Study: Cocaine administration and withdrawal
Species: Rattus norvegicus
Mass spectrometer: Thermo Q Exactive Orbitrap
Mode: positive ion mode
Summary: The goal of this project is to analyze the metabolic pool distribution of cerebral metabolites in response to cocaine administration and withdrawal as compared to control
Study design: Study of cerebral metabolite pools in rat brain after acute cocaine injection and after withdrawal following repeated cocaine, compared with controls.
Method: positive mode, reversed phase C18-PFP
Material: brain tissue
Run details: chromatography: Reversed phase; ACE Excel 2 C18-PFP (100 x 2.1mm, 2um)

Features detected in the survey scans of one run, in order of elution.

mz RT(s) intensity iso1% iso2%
701.8 164 5.1e4 - -
704.9 164 4.5e4 - -
570.3 164 3.6e4 - -
864.3 164 3.4e4 - -
347.4 164 3.3e4 - -
510.5 164 3.2e4 - -
995.8 164 3.2e4 - -
836.6 164 7.6e4 - -
692.5 164 7.0e4 - -
577.0 164 6.0e4 - -
680.2 164 4.9e4 - -
671.6 164 3.9e4 - -
260.1 164 3.3e4 - -
895.8 164 3.2e4 - -
464.4 164 3.1e4 49 -
714.8 164 3.1e4 - -
762.1 164 3.1e4 - -
692.9 165 1.5e5 - -
438.1 165 1.3e5 19 -
865.6 165 9.4e4 39 -
149.1 165 9.1e4 - -
882.8 165 5.6e4 - -
696.9 165 3.6e4 - -
557.0 165 3.3e4 - -
997.7 165 3.0e4 - -
547.6 165 2.9e4 - -
834.4 165 2.9e4 - -
840.0 165 2.9e4 - -
543.5 165 8.6e4 - -
535.9 165 6.9e4 - -
526.8 165 6.7e4 - -
662.4 165 4.6e4 - -
716.3 165 4.4e4 - -
757.3 165 3.5e4 - -
882.1 165 3.2e4 - -
713.6 165 3.1e4 - -
724.0 166 5.1e4 - -
658.5 166 5.0e4 - -
646.8 166 4.3e4 - -
681.3 166 4.1e4 - -
